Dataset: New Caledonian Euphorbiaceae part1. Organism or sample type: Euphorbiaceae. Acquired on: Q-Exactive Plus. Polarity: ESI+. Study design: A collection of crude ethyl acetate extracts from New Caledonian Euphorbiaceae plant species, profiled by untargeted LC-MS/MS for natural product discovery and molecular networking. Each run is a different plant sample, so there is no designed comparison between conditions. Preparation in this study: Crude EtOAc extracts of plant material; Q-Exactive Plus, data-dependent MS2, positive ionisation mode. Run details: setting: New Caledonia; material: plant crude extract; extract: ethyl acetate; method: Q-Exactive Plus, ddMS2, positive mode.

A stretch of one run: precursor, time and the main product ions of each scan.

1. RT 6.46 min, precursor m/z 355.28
peak_mz	I
67.0548	68
69.0704	31
81.0703	100
83.0860	38
93.0702	31
95.0858	89
107.0858	37
109.1014	52
121.1011	45
123.1169	33
133.1011	26
135.1168	27
149.1321	25
308.9001	29

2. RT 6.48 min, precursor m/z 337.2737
peak_mz	I
55.0549	31
57.0341	29
67.0548	71
69.0704	57
79.0548	20
81.0703	96
83.0859	40
93.0702	24
95.0858	100
97.1014	19
107.0856	18
109.1013	62
123.1171	25
133.1011	17

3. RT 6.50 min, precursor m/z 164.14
peak_mz	I
63.9318	3
72.9376	13
90.9480	6
99.9480	1
100.0248	1
107.0856	2
113.9638	53
131.9741	14
133.9534	1
135.1043	1
140.9724	1
140.9844	1
154.9902	1
164.1432	100

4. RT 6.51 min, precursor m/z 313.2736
peak_mz	I
55.0549	9
57.0342	28
57.0705	100
67.0548	13
69.0704	16
71.0861	74
81.0703	23
83.0860	20
85.1016	43
89.0602	6
95.0858	35
97.1015	10
109.1014	17
313.2738	12

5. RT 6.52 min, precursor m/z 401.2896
peak_mz	I
57.0706	100
67.0548	23
69.0340	19
69.0704	21
71.0861	82
81.0340	24
81.0703	40
83.0860	28
85.0288	22
85.1016	51
95.0858	63
97.1014	16
109.1013	32
329.1565	16

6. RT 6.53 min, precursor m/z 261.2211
peak_mz	I
67.0548	51
79.0547	50
81.0703	78
93.0702	100
95.0858	62
107.0858	84
109.1014	37
121.1013	91
135.1168	75
149.1323	62
161.1322	28
163.1479	51
243.2105	54
261.2210	66

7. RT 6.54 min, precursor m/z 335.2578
peak_mz	I
57.0342	33
67.0549	70
69.0705	19
79.0548	25
81.0704	100
93.0703	41
95.0859	90
107.0858	37
109.1014	50
121.1014	36
135.1168	39
149.1325	29
261.2212	24
335.2583	23

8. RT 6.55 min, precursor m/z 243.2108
peak_mz	I
81.0704	19
95.0860	18
119.0857	18
121.1013	23
131.0856	22
133.1012	22
135.1169	18
145.1012	24
147.1168	30
159.1168	21
161.1324	38
173.1325	31
187.1481	25
243.2107	100

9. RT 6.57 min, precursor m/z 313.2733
peak_mz	I
55.0549	11
57.0342	31
57.0706	100
67.0549	13
69.0704	16
71.0861	74
81.0703	25
83.0860	23
85.1016	44
95.0859	37
97.1014	11
109.1013	19
218.8681	13
313.2745	12

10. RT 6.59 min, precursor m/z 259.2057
peak_mz	I
105.0702	84
117.0701	38
119.0857	59
131.0856	48
133.1013	78
145.1012	54
147.1168	60
159.1168	100
161.1324	44
171.1169	37
173.1325	58
185.1325	47
241.1949	46
259.2056	85

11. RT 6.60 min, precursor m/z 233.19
peak_mz	I
57.0706	4
161.0961	1
217.1587	14
218.1619	2
233.1900	100

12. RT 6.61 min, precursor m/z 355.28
peak_mz	I
67.0549	49
69.0705	43
81.0704	98
83.0861	39
93.0704	31
95.0860	100
97.1016	28
107.0859	27
109.1015	62
121.1015	43
123.1171	34
135.1170	31
161.1322	25
245.2265	28

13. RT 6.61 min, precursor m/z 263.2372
peak_mz	I
67.0549	64
69.0706	21
81.0705	99
83.0861	21
93.0704	26
95.0860	100
107.0860	21
109.1015	67
121.1015	32
123.1171	28
133.1015	22
135.1169	20
245.2266	21
263.2373	24

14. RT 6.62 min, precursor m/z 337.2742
peak_mz	I
55.0549	29
57.0342	32
67.0548	67
69.0704	52
79.0547	14
81.0703	98
83.0859	36
93.0702	22
95.0858	100
97.1014	29
107.0857	19
109.1013	51
121.1012	19
123.1167	28

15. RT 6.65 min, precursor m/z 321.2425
peak_mz	I
67.0548	31
79.0548	33
81.0704	45
93.0702	40
95.0859	38
97.1016	44
105.0703	29
107.0858	100
119.0857	29
125.0962	45
133.1013	34
147.1166	30
149.0962	47
275.2007	52

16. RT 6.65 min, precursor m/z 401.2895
peak_mz	I
57.0706	100
69.0341	54
71.0861	86
81.0340	38
81.0703	44
83.0860	33
85.0288	26
85.1016	53
95.0859	66
97.0288	47
109.0286	27
109.1014	30
283.2630	37
311.2946	35

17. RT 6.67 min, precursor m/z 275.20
peak_mz	I
67.0548	24
81.0704	45
91.0546	40
93.0703	33
95.0859	35
105.0702	67
107.0858	28
119.0857	62
121.1014	24
131.0855	25
133.1012	70
145.1011	30
147.1168	63
275.2006	100

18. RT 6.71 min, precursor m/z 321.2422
peak_mz	I
67.0548	53
81.0703	100
93.0702	60
95.0859	61
105.0701	52
107.0857	61
109.1014	45
119.0856	71
121.1011	49
133.1012	74
145.1011	48
147.1168	52
219.1744	76
275.2006	84

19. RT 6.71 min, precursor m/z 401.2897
peak_mz	I
57.0706	100
67.0548	23
69.0704	22
71.0861	80
81.0703	37
83.0860	34
85.1016	53
95.0859	64
97.0287	77
99.0443	52
109.0285	22
109.1014	33
127.0390	27
283.2630	24

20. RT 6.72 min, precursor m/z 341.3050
peak_mz	I
55.0549	9
57.0342	27
57.0705	100
67.0548	13
69.0704	16
71.0861	74
81.0703	21
83.0859	17
85.1016	43
95.0858	31
97.1015	13
109.1013	15
123.1169	5
341.3038	9

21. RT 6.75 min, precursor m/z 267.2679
peak_mz	I
55.0549	18
57.0706	100
67.0548	33
69.0705	25
71.0861	65
81.0704	41
83.0860	19
85.1016	28
91.0579	3
95.0859	62
97.1015	14
109.1014	22
111.1168	3
123.1169	6

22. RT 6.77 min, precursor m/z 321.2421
peak_mz	I
57.0341	30
67.0547	31
79.0546	33
81.0703	60
93.0701	39
95.0858	35
105.0701	31
107.0856	50
109.0648	26
119.0856	36
121.1013	27
133.1009	36
149.0958	29
219.1739	100

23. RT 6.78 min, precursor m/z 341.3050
peak_mz	I
55.0549	10
57.0341	27
57.0705	100
67.0547	14
69.0704	18
71.0861	78
81.0703	25
83.0859	18
85.1015	46
95.0858	34
97.1015	14
109.1012	17
123.1171	6
341.3049	11

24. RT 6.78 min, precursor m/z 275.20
peak_mz	I
67.0548	33
79.0547	35
81.0703	51
91.0546	46
93.0702	42
95.0858	29
105.0701	80
107.0857	43
119.0855	77
133.1011	100
145.1008	30
147.1167	66
149.0959	44
275.2002	83

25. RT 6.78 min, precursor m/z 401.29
peak_mz	I
57.0706	97
67.0548	19
69.0704	20
71.0860	76
81.0704	34
83.0859	35
85.1016	43
95.0858	60
97.0287	100
99.0443	64
109.0286	19
109.1013	29
127.0389	29
283.2624	31

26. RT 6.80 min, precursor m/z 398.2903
peak_mz	I
67.0548	47
69.0704	45
79.0547	45
81.0703	100
93.0700	51
95.0859	84
105.0703	60
107.0855	49
109.1014	54
119.0856	64
121.1011	55
133.1012	63
135.1168	52
147.1168	60

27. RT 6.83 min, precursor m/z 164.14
peak_mz	I
72.9376	17
90.9481	6
99.9483	2
107.0858	2
113.9638	68
115.9429	2
131.9742	17
133.9535	1
135.1043	2
164.1432	100

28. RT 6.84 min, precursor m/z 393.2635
peak_mz	I
67.0548	64
81.0703	92
93.0702	54
95.0858	100
105.0699	45
107.0856	51
109.1014	61
117.0548	63
119.0856	68
133.1011	64
135.1167	46
147.1165	75
161.1326	42
259.2051	64

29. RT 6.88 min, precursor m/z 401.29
peak_mz	I
57.0705	99
67.0548	35
69.0704	33
71.0860	69
81.0702	48
83.0860	31
85.1015	38
95.0857	79
97.0286	74
99.0444	71
109.1011	47
127.0387	44
283.2624	100
311.2948	40

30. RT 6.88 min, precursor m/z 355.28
peak_mz	I
67.0548	55
69.0704	45
81.0703	96
83.0859	45
93.0701	40
95.0858	99
97.1014	31
107.0858	29
109.1013	58
121.1012	43
123.1167	27
133.1013	27
308.8992	28
355.2816	100

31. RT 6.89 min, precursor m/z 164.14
peak_mz	I
72.9376	17
81.0704	2
90.9480	7
95.0859	1
99.9482	2
107.0855	2
113.9637	68
115.9430	1
131.9741	16
133.9534	1
140.9841	3
154.9899	2
164.1430	100

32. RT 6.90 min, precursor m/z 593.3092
peak_mz	I
81.0703	2
97.0288	5
173.1324	2
192.0754	10
193.0835	8
215.1031	8
277.1051	2
339.1927	100
340.1962	10
355.1866	7
357.2029	6
413.2293	5
593.3076	38

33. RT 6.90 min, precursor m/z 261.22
peak_mz	I
81.0703	57
93.0703	52
95.0859	55
107.0858	46
109.1014	36
121.1013	62
135.1168	61
145.1011	35
147.1167	37
149.1323	38
163.1479	35
173.1324	37
243.2105	100
261.2212	68

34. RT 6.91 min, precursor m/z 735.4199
peak_mz	I
181.0714	4
253.0796	5
371.2059	3
441.2361	15
457.2314	100
458.2353	11
471.2091	4
472.2195	3
499.2433	3
513.2572	4
514.2646	7
678.3541	3
679.3572	10
735.4192	41

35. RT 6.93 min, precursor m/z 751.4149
peak_mz	I
223.0686	11
239.0640	18
399.1907	21
400.2011	10
441.2364	27
457.2330	100
485.2257	12
500.2494	27
633.3120	11
634.3178	10
675.3603	32
676.3686	23
703.3929	44
718.4143	18

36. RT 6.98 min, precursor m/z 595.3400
peak_mz	I
261.0775	13
262.0859	26
280.0963	20
281.1053	14
294.0759	48
449.2346	33
450.2393	16
451.2510	26
463.2515	14
465.2661	59
467.2829	100
468.2859	18
511.2714	15
531.2979	25

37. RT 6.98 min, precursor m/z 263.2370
peak_mz	I
67.0549	67
69.0705	19
81.0704	100
83.0860	19
93.0703	22
95.0859	87
107.0858	17
109.1015	51
121.1013	20
123.1170	24
133.1012	18
161.1324	14
245.2262	16
263.2368	19

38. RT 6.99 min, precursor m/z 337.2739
peak_mz	I
55.0550	28
57.0342	33
67.0549	69
69.0705	54
79.0548	16
81.0704	100
83.0861	38
93.0703	24
95.0860	98
97.1016	25
107.0860	20
109.1015	59
121.1015	22
123.1170	27

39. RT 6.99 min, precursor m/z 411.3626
peak_mz	I
81.0704	39
95.0860	100
107.0859	63
109.1015	50
119.0857	27
121.1014	58
135.1169	42
149.1325	48
161.1325	27
163.1482	84
175.1482	29
177.1639	28
189.1638	40
203.1796	31

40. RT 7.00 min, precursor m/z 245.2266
peak_mz	I
67.0549	34
81.0704	57
93.0703	42
95.0859	64
107.0859	45
109.1015	32
119.0858	42
121.1014	62
133.1013	74
147.1168	56
161.1325	85
163.1481	41
175.1483	52
245.2264	100

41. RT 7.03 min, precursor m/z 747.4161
peak_mz	I
81.0705	2
89.0600	10
95.0860	2
121.1015	2
133.0861	3
249.1102	8
389.1057	6
467.1897	5
521.3074	10
543.3503	88
544.3538	11
747.4141	100

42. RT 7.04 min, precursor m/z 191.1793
peak_mz	I
55.0549	7
69.0704	23
81.0703	14
83.0861	15
93.0702	21
95.0858	74
97.1015	9
107.0858	42
109.1014	37
121.1012	83
123.1170	8
135.1167	63
149.1324	20
191.1793	100

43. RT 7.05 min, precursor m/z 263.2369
peak_mz	I
67.0548	68
69.0704	21
81.0703	100
83.0860	19
93.0702	26
95.0859	96
107.0857	21
109.1014	58
121.1013	27
123.1168	27
133.1011	19
135.1169	18
147.1167	15
263.2365	18

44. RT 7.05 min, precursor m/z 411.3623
peak_mz	I
81.0703	42
95.0859	100
107.0857	64
109.1014	52
119.0857	25
121.1013	55
133.1012	25
135.1167	38
149.1325	50
163.1480	78
175.1482	27
177.1636	28
189.1637	40
203.1792	28

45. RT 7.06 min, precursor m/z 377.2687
peak_mz	I
67.0548	72
79.0547	60
81.0703	90
91.0546	28
93.0702	100
95.0858	80
107.0857	61
109.1014	40
119.0856	30
121.1013	59
133.1011	31
135.1168	59
149.1324	40
261.2209	29

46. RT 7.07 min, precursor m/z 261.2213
peak_mz	I
67.0548	51
79.0547	59
81.0703	75
91.0545	24
93.0702	100
95.0858	65
107.0857	78
109.1013	30
119.0855	28
121.1012	79
133.1011	23
135.1167	64
149.1322	33
261.2209	40

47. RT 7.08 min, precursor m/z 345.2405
peak_mz	I
69.0707	4
95.0859	6
138.0290	18
211.0584	6
345.2406	100

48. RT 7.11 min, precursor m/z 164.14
peak_mz	I
72.9377	18
90.9481	7
99.9484	2
107.0857	2
113.9639	70
115.9430	2
131.9743	18
133.9540	2
140.9842	1
154.9902	2
164.1433	100

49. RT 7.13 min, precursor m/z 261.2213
peak_mz	I
67.0547	50
79.0546	59
81.0702	66
93.0701	100
95.0857	65
105.0700	25
107.0856	72
119.0854	27
121.1011	80
133.1010	31
135.1165	52
149.1323	31
243.2101	34
261.2204	49

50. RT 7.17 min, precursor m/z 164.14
peak_mz	I
72.9375	20
90.9479	8
95.0492	2
99.9481	2
107.0853	2
113.9636	81
115.9430	2
131.9739	20
133.9535	2
164.1429	100

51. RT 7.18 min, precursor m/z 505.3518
peak_mz	I
55.0548	35
67.0547	51
69.0704	18
79.0546	37
81.0702	54
83.0859	42
93.0701	65
95.0857	41
97.1013	100
107.0856	54
109.1014	27
121.1010	29
125.0960	93
135.1166	20

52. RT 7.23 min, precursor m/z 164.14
peak_mz	I
72.9376	20
90.9480	8
99.9480	2
113.9637	80
115.9430	2
131.9741	19
133.9532	2
154.9897	2
164.1431	100

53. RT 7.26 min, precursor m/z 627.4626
peak_mz	I
67.0548	89
69.0705	43
79.0545	45
81.0703	100
91.0546	37
93.0701	74
95.0859	66
105.0702	43
107.0855	55
109.1011	60
119.0856	47
121.1010	44
133.1009	47
145.1009	40

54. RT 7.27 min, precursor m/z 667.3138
peak_mz	I
459.2183	6
460.2244	7
461.2345	10
473.2340	6
487.2499	4
533.2566	7
547.2692	3
575.2636	4
579.2914	2
593.2775	5
607.2914	100
608.2948	21
635.2873	5
667.3119	35

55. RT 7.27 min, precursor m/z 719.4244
peak_mz	I
63.9018	5
81.0703	1
94.0268	1
163.0474	1
255.0652	4
370.1989	7
441.2356	20
442.2380	2
719.4236	100

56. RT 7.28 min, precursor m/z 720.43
peak_mz	I
81.0704	1
94.0266	3
159.0768	1
163.0477	2
255.0653	1
301.1769	2
344.2203	1
370.1985	13
371.2019	3
441.2360	32
442.2395	11
443.2417	1
663.3624	1
720.4269	100

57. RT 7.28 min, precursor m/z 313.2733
peak_mz	I
55.0549	10
57.0342	27
57.0706	100
67.0548	14
69.0704	22
71.0861	74
81.0703	30
83.0860	23
85.1016	43
95.0858	39
97.1015	12
109.1014	21
123.1166	7
313.2753	10

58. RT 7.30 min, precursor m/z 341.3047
peak_mz	I
55.0549	9
57.0342	28
57.0706	100
67.0548	13
69.0704	16
71.0861	75
81.0703	23
83.0860	15
85.1016	44
89.0601	6
95.0858	35
97.1015	13
109.1014	16
341.3041	11

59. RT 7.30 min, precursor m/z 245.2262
peak_mz	I
81.0703	23
95.0859	35
107.0858	23
109.1014	35
121.1013	29
123.1169	30
135.1168	30
149.1324	33
161.1324	30
163.1479	42
175.1480	48
189.1636	50
203.1794	22
245.2262	100

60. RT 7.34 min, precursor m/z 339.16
peak_mz	I
159.0112	20
167.0163	15
169.0321	19
171.0114	21
172.9904	24
173.0267	20
176.9854	57
185.0271	18
187.0062	41
189.0057	18
191.0010	100
201.0218	17
205.0168	21
227.0370	17

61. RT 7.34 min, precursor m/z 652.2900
peak_mz	I
487.2133	33
488.2168	19
499.2131	14
500.2209	11
513.1930	10
517.2225	24
518.2267	17
545.2467	11
563.2673	14
564.2692	10
573.2509	100
574.2540	67
601.2446	16
602.2485	12

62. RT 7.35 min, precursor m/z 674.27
peak_mz	I
535.1777	9
540.1775	9
551.2038	12
552.2139	9
553.1832	10
554.1917	13
613.2426	100
614.2469	90
615.2518	18
641.2376	38
642.2411	27
655.2549	13
656.2607	12
674.2681	57

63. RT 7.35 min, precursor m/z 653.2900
peak_mz	I
487.2118	11
488.2169	31
489.2220	10
500.2176	15
501.2284	8
514.1956	10
518.2254	24
530.2264	8
546.2368	11
546.2493	11
564.2693	12
574.2540	100
575.2582	42
602.2484	17

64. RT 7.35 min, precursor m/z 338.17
peak_mz	I
131.0004	21
143.0002	19
157.0160	22
167.0368	22
169.0162	20
170.9956	38
174.9902	63
176.9856	19
185.0110	50
189.0058	100
191.0011	36
199.0269	20
203.0217	23
225.0423	21

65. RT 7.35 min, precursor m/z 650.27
peak_mz	I
473.1933	5
487.2138	28
489.1932	5
499.2136	13
513.1928	9
517.2233	28
527.2081	5
529.2243	7
531.2006	6
545.2462	10
563.2668	17
573.2509	100
601.2452	17
605.2782	4

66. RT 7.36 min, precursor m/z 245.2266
peak_mz	I
81.0704	48
95.0860	51
105.0702	34
109.1015	36
119.0857	47
121.1014	46
133.1013	62
147.1169	55
149.1325	34
161.1325	58
163.1482	37
175.1482	47
189.1638	34
245.2265	100

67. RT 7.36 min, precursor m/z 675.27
peak_mz	I
514.1951	8
552.2072	18
553.2168	9
554.1880	9
555.1965	8
613.2408	10
614.2459	100
615.2497	59
616.2578	10
642.2416	34
643.2465	20
656.2573	12
657.2575	10
675.2703	30

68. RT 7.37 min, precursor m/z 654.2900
peak_mz	I
487.2115	8
488.2157	15
489.2214	28
490.2279	7
501.2225	14
502.2353	7
519.2269	11
547.2575	10
573.2502	7
574.2545	15
575.2581	100
576.2623	35
603.2535	16
604.2584	6

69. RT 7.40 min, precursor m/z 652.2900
peak_mz	I
487.2128	37
488.2167	21
499.2130	14
500.2211	11
501.2302	8
517.2178	9
529.2228	7
545.2471	9
546.2502	7
573.2505	100
574.2539	76
575.2581	9
601.2455	12
602.2488	11

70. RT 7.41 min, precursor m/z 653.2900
peak_mz	I
487.2125	12
488.2178	32
489.2216	9
500.2188	16
501.2280	8
518.2231	7
528.2128	5
530.2288	5
546.2516	10
573.2515	8
574.2550	100
575.2585	38
602.2492	13
603.2525	6

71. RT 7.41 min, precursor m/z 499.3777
peak_mz	I
81.0707	4
95.0862	3
107.0860	3
126.0656	5
193.1206	8
194.1281	21
261.1827	9
329.2451	7
347.2569	18
399.2882	100
400.2911	17
467.3514	97
468.3545	18
499.3790	31

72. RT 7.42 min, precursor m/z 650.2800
peak_mz	I
471.2204	3
473.1928	5
486.2062	4
487.2142	29
499.2140	12
500.2318	3
501.2340	4
517.2216	11
527.2087	4
529.2247	4
545.2475	9
563.2676	6
573.2514	100
601.2459	14

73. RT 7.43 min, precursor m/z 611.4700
peak_mz	I
67.0550	86
69.0706	46
79.0549	44
81.0706	100
93.0705	74
95.0861	94
105.0704	46
107.0860	56
109.1016	51
119.0860	55
121.1016	53
133.1016	50
145.1014	47
159.1172	47

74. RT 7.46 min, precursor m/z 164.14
peak_mz	I
72.9379	17
90.9483	7
99.9486	2
107.0862	2
113.9642	64
115.9434	2
131.9746	16
133.9538	1
147.0445	2
154.9908	1
164.1438	100

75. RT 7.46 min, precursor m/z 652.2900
peak_mz	I
487.2134	38
488.2174	20
499.2134	15
500.2210	13
501.2313	7
517.2169	8
545.2337	11
545.2463	11
546.2524	8
573.2512	100
574.2542	74
575.2596	9
601.2455	12
602.2491	11

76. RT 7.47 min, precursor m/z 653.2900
peak_mz	I
474.1928	5
487.2115	11
488.2166	32
489.2206	10
500.2174	13
501.2270	7
518.2221	7
530.2272	6
546.2519	10
573.2516	9
574.2543	100
575.2577	37
602.2495	14
603.2523	6

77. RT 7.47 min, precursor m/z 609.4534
peak_mz	I
67.0549	81
69.0706	54
79.0548	49
81.0705	88
93.0704	65
95.0861	100
107.0860	64
109.1017	57
121.1017	50
133.1015	56
145.1012	59
159.1170	50
171.1170	49
183.1168	48

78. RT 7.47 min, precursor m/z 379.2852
peak_mz	I
55.0551	15
67.0550	74
69.0706	27
79.0549	18
81.0705	100
83.0862	19
93.0705	26
95.0861	91
97.1018	11
107.0860	18
109.1016	44
121.1016	16
123.1172	18
133.1015	11

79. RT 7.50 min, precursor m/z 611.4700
peak_mz	I
67.0549	74
69.0706	44
79.0548	47
81.0705	98
93.0704	68
95.0860	100
107.0860	59
109.1016	57
119.0858	52
121.1014	56
133.1014	51
145.1013	47
147.1170	43
159.1171	43

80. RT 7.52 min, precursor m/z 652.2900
peak_mz	I
486.2056	7
487.2130	37
488.2162	21
499.2134	16
500.2199	12
517.2188	9
529.2214	7
545.2462	9
546.2513	7
573.2504	100
574.2535	74
575.2603	12
601.2452	12
602.2485	11

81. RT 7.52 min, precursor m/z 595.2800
peak_mz	I
448.2202	4
460.2214	5
461.2292	15
462.2358	13
463.2406	4
474.2374	3
493.2583	3
506.2239	9
507.2253	3
533.2563	8
534.2584	100
535.2615	37
565.2392	4
595.2824	35

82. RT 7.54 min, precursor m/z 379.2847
peak_mz	I
55.0550	18
63.9894	24
67.0550	85
69.0707	28
79.0549	19
81.0705	100
83.0862	22
93.0705	28
95.0860	89
107.0860	25
109.1016	48
121.1015	18
123.1171	20
133.1015	13

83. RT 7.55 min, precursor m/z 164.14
peak_mz	I
72.9378	17
90.9483	8
99.9486	2
107.0859	2
113.9641	68
115.9434	2
131.9745	16
164.1436	100

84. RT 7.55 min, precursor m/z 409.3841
peak_mz	I
69.0706	28
81.0705	52
95.0861	100
107.0860	31
109.1016	85
121.1015	44
123.1172	47
135.1172	30
137.1328	41
147.1169	25
149.1328	31
161.1327	22
163.1484	27
191.1797	18

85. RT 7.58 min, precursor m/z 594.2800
peak_mz	I
447.2143	4
459.2165	4
460.2241	14
461.2307	18
462.2352	7
473.2344	3
492.2526	3
505.2213	11
506.2227	5
533.2546	100
534.2576	59
535.2614	5
564.2363	4
594.2788	53

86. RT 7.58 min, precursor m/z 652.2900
peak_mz	I
487.2122	37
488.2148	21
499.2128	15
500.2226	12
501.2296	6
517.2182	7
529.2239	7
545.2455	10
546.2486	6
573.2496	100
574.2529	76
575.2596	10
601.2455	13
602.2472	12

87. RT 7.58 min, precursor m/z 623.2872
peak_mz	I
81.0703	5
93.0701	5
435.2189	7
461.1946	4
462.2045	8
463.2104	8
475.2122	7
489.2273	5
507.2370	3
535.2640	11
563.2650	100
564.2683	19
595.2925	5
623.2883	18

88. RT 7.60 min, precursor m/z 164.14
peak_mz	I
72.9376	16
90.9480	6
95.0494	3
99.9482	2
107.0857	2
113.9638	63
115.9430	2
131.9741	16
133.9533	1
154.9900	2
164.1432	100

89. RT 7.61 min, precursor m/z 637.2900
peak_mz	I
447.2140	7
448.2201	10
475.2074	13
476.2143	18
488.2162	9
502.2322	6
520.2409	6
548.2788	33
549.2820	13
575.2648	7
576.2681	100
577.2710	43
608.2957	9
637.2947	5

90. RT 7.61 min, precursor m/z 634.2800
peak_mz	I
446.2086	3
447.2169	8
473.1922	8
474.2028	8
475.2118	17
487.2122	10
501.2328	5
519.2388	5
529.2228	3
533.2123	6
547.2750	28
575.2644	100
579.2563	3
607.2919	9

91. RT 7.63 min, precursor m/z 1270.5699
peak_mz	I
474.2005	4
475.2118	7
487.2127	6
547.2736	18
548.2772	8
561.2494	3
575.2650	100
576.2681	47
577.2712	4
589.2423	3
607.2923	14
608.2967	7
635.2859	41
636.2891	22
